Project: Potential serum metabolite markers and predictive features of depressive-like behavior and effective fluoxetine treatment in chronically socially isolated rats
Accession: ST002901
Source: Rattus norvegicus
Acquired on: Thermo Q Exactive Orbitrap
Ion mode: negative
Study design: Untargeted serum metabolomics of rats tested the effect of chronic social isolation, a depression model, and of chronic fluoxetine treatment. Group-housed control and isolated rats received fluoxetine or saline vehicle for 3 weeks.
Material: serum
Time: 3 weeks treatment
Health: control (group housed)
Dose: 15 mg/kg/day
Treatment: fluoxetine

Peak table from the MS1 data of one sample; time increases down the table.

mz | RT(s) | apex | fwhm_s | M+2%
190.950 | 1181 | 7.7e3 | 30 | -
129.057 | 1185 | 4.0e5 | 16 | -
91.029 | 1185 | 2.6e5 | 56 | -
118.905 | 1185 | 2.2e5 | 52 | -
89.016 | 1185 | 4.8e4 | 36 | -
89.038 | 1185 | 2.0e4 | 49 | -
245.875 | 1185 | 6.9e3 | 30 | -
89.092 | 1185 | 6.8e3 | 33 | -
118.060 | 1188 | 8.8e3 | 62 | -
89.034 | 1191 | 4.4e4 | 33 | -
378.241 | 1191 | 7.5e3 | 92 | -
89.047 | 1194 | 6.9e4 | 66 | -
125.874 | 1194 | 1.0e4 | 36 | -
338.197 | 1194 | 7.0e3 | 128 | -
75.009 | 1198 | 3.2e5 | 13 | -
86.000 | 1198 | 1.2e5 | 43 | -
121.031 | 1198 | 9.8e4 | 957 | -
89.003 | 1198 | 7.5e4 | 46 | -
115.022 | 1198 | 2.3e4 | 587 | -
354.957 | 1198 | 1.5e4 | 79 | -
77.016 | 1198 | 1.2e4 | 23 | -
177.953 | 1198 | 9.4e3 | 36 | -
119.026 | 1198 | 8.7e3 | 53 | -
142.954 | 1198 | 7.6e3 | 121 | -
242.052 | 1198 | 7.4e3 | 69 | -
247.872 | 1198 | 7.2e3 | 46 | -
132.869 | 1201 | 3.0e5 | 13 | -
164.928 | 1201 | 4.4e4 | 46 | -
219.986 | 1201 | 1.9e4 | 36 | -
130.967 | 1201 | 1.7e4 | 39 | -
416.927 | 1201 | 1.7e4 | 39 | -
392.967 | 1201 | 1.6e4 | 39 | -
460.954 | 1201 | 1.5e4 | 36 | -
398.983 | 1201 | 1.3e4 | 131 | -
141.914 | 1201 | 9.6e3 | 46 | -
528.940 | 1201 | 8.3e3 | 20 | -
193.878 | 1201 | 7.6e3 | 92 | -
484.915 | 1201 | 7.6e3 | 33 | -
182.947 | 1201 | 7.5e3 | 36 | -
146.962 | 1204 | 4.5e5 | 39 | -
